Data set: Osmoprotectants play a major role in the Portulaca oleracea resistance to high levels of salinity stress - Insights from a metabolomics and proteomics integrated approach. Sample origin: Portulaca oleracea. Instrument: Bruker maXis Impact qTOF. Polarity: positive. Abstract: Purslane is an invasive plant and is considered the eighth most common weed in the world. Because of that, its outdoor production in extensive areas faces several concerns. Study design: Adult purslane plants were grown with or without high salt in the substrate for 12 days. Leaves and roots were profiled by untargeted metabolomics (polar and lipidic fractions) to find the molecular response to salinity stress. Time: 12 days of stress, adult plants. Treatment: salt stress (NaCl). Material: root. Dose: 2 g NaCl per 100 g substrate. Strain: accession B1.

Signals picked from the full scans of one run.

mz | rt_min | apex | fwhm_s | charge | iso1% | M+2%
161.0 | 17.34 | 1.9e3 | 12 | - | - | -
173.0 | 17.36 | 1.4e3 | 2 | - | - | -
277.9 | 17.36 | 1.2e3 | 5 | - | - | -
275.9 | 17.38 | 1.7e3 | 16 | - | - | -
174.0 | 17.38 | 2.3e3 | 34 | - | - | -
426.8 | 17.38 | 2.0e3 | 12 | - | - | -
216.0 | 17.38 | 1.1e3 | 3 | - | - | -
282.9 | 17.40 | 1.3e3 | 6 | - | - | -
149.0 | 17.40 | 1.2e3 | 3 | - | - | -
185.0 | 17.41 | 1.4e3 | 5 | - | - | -
225.1 | 17.41 | 1.3e3 | 5 | - | - | -
200.0 | 17.42 | 1.7e3 | 14 | - | - | -
173.0 | 17.42 | 1.5e3 | 3 | - | - | -
246.9 | 17.43 | 2.3e3 | 13 | - | - | -
287.9 | 17.43 | 1.6e3 | 13 | - | - | -
123.0 | 17.43 | 1.3e3 | 3 | - | - | -
115.0 | 17.43 | 1.6e3 | 12 | - | - | -
130.0 | 17.45 | 1.7e3 | 4 | - | - | -
158.0 | 17.45 | 1.5e3 | 5 | - | - | -
408.8 | 17.46 | 1.6e3 | 4 | - | - | -
179.0 | 17.47 | 1.8e3 | 9 | - | - | -
280.9 | 17.47 | 1.6e3 | 11 | - | - | -
111.0 | 17.47 | 1.4e3 | 3 | - | - | -
305.9 | 17.48 | 2.4e3 | 15 | - | - | -
194.1 | 17.48 | 1.6e3 | 3 | - | - | -
183.0 | 17.50 | 2.3e3 | 2 | - | - | -
116.0 | 17.50 | 1.2e3 | 2 | - | - | -
176.0 | 17.51 | 2.3e3 | 33 | - | - | -
183.0 | 17.53 | 2.2e3 | 2 | - | - | -
119.1 | 17.53 | 1.7e3 | 3 | - | - | -
103.1 | 17.53 | 1.4e3 | 11 | - | - | -
194.1 | 17.54 | 1.7e3 | 4 | - | - | -
161.0 | 17.55 | 1.3e3 | 4 | - | - | -
338.0 | 17.56 | 2.1e3 | 26 | - | - | -
162.0 | 17.56 | 1.2e3 | 4 | - | - | -
204.0 | 17.56 | 2.5e3 | 6 | - | - | -
154.0 | 17.56 | 1.5e3 | 11 | - | - | -
119.0 | 17.57 | 1.6e3 | 18 | - | - | -
104.5 | 17.59 | 2.0e3 | 18 | - | - | -
161.0 | 17.60 | 1.5e3 | 3 | - | - | -
200.0 | 17.60 | 1.4e3 | 3 | - | - | -
426.8 | 17.62 | 1.3e3 | 4 | - | - | -
184.0 | 17.62 | 1.4e3 | 3 | - | - | -
103.1 | 17.64 | 1.5e3 | 4 | - | - | -
105.0 | 17.65 | 1.7e3 | 27 | - | - | -
149.0 | 17.65 | 1.6e3 | 3 | - | - | -
119.1 | 17.66 | 1.4e3 | 6 | - | - | -
98.0 | 17.67 | 2.0e3 | 7 | - | - | -
179.0 | 17.68 | 1.2e3 | 2 | - | - | -
103.1 | 17.69 | 1.5e3 | 4 | - | - | -
204.0 | 17.69 | 2.3e3 | 13 | - | - | -
149.0 | 17.72 | 1.6e3 | 5 | - | - | -
109.5 | 17.72 | 1.1e3 | 2 | - | - | -
103.1 | 17.72 | 1.5e3 | 4 | - | - | -
106.0 | 17.74 | 1.5e3 | 2 | - | - | -
119.1 | 17.76 | 1.6e3 | 7 | - | - | -
176.0 | 17.79 | 1.3e3 | 5 | - | - | -
89.0 | 17.80 | 1.4e3 | 3 | - | - | -
96.5 | 17.82 | 1.7e3 | 2 | - | - | -
98.0 | 17.83 | 1.7e3 | 6 | - | - | -
99.0 | 17.85 | 1.4e3 | 4 | - | - | -
105.0 | 17.89 | 1.5e3 | 2 | - | - | -
196.0 | 17.91 | 1.6e3 | 4 | - | - | -
119.1 | 17.93 | 1.6e3 | 5 | - | - | -
149.0 | 17.94 | 1.6e3 | 7 | - | - | -
129.0 | 18.01 | 1.7e3 | 3 | - | - | -
105.0 | 18.01 | 1.5e3 | 7 | - | - | -
87.5 | 18.04 | 1.3e3 | 3 | - | - | -
149.0 | 18.06 | 1.6e3 | 9 | - | - | -
105.0 | 18.09 | 2.0e3 | 8 | - | - | -
119.1 | 18.09 | 1.3e3 | 8 | - | - | -
96.5 | 18.13 | 1.5e3 | 8 | - | - | -
149.0 | 18.16 | 1.9e3 | 59 | - | - | -
219.0 | 18.20 | 1.5e3 | 2 | - | - | -
95.5 | 18.23 | 1.6e3 | 5 | - | - | -
131.0 | 18.24 | 1.4e3 | 5 | - | - | -
119.1 | 18.32 | 1.4e3 | 4 | - | - | -
131.0 | 18.35 | 2.0e3 | 3 | - | - | -
88.0 | 18.37 | 1.4e3 | 2 | - | - | -
105.0 | 18.38 | 1.6e3 | 6 | - | - | -
119.1 | 18.43 | 1.3e3 | 10 | - | - | -
105.0 | 18.45 | 1.7e3 | 13 | - | - | -
107.0 | 18.57 | 1.9e3 | 2 | - | - | -
175.0 | 18.58 | 1.2e3 | 4 | - | - | -
131.0 | 18.62 | 1.3e3 | 4 | - | - | -
96.5 | 18.62 | 1.6e3 | 2 | - | - | -
178.0 | 18.65 | 1.2e3 | 3 | - | - | -
119.1 | 18.72 | 1.4e3 | 2 | - | - | -
105.0 | 18.75 | 2.3e3 | 8 | - | - | -
119.1 | 18.78 | 1.3e3 | 2 | - | - | -
96.5 | 18.78 | 1.7e3 | 6 | - | - | -
105.0 | 18.85 | 1.7e3 | 4 | - | - | -
102.1 | 18.87 | 1.7e3 | 12 | - | - | -
201.0 | 18.90 | 1.5e3 | 3 | - | - | -
105.0 | 18.90 | 1.8e3 | 3 | - | - | -
114.0 | 18.92 | 1.2e3 | 3 | - | - | -
119.1 | 18.96 | 1.5e3 | 17 | - | - | -
114.0 | 18.99 | 1.5e3 | 5 | - | - | -
201.0 | 19.01 | 1.6e3 | 6 | - | - | -
98.5 | 19.08 | 1.3e3 | 3 | - | - | -
105.0 | 19.10 | 1.7e3 | 13 | - | - | -
102.1 | 19.11 | 1.2e3 | 2 | - | - | -
149.0 | 19.14 | 1.7e3 | 5 | - | - | -
96.5 | 19.24 | 1.8e3 | 3 | - | - | -
238.0 | 19.32 | 1.4e3 | 2 | - | - | -
119.1 | 19.34 | 1.5e3 | 2 | - | - | -
105.0 | 19.36 | 1.9e3 | 17 | - | - | -
96.0 | 19.40 | 1.4e3 | 5 | - | - | -
102.1 | 19.40 | 1.4e3 | 3 | - | - | -
96.5 | 19.45 | 1.7e3 | 6 | - | - | -
238.0 | 19.45 | 1.1e3 | 3 | - | - | -
205.0 | 19.49 | 1.2e3 | 5 | - | - | -
149.0 | 19.49 | 2.3e3 | 38 | - | - | -
119.1 | 19.50 | 1.6e3 | 7 | - | - | -
105.0 | 19.56 | 2.2e3 | 21 | - | - | -
205.0 | 19.56 | 1.3e3 | 6 | - | - | -
96.5 | 19.57 | 1.4e3 | 6 | - | - | -
236.0 | 19.57 | 1.7e3 | 13 | - | - | -
205.0 | 19.70 | 1.4e3 | 6 | - | - | -
119.1 | 19.70 | 1.5e3 | 4 | - | - | -
175.0 | 19.73 | 1.5e3 | 4 | - | - | -
119.1 | 19.81 | 1.5e3 | 5 | - | - | -
236.0 | 19.82 | 1.5e3 | 10 | - | - | -
238.0 | 19.89 | 1.2e3 | 5 | - | - | -
96.5 | 19.91 | 1.6e3 | 5 | - | - | -
205.0 | 19.93 | 1.3e3 | 3 | - | - | -
175.0 | 19.94 | 1.4e3 | 4 | - | - | -
236.0 | 19.95 | 1.4e3 | 3 | - | - | -
105.0 | 19.96 | 1.9e3 | 7 | - | - | -
102.1 | 19.97 | 1.6e3 | 3 | - | - | -
87.0 | 20.02 | 1.5e3 | 6 | - | - | -
149.0 | 20.04 | 1.7e3 | 10 | - | - | -
236.0 | 20.07 | 1.6e3 | 3 | - | - | -
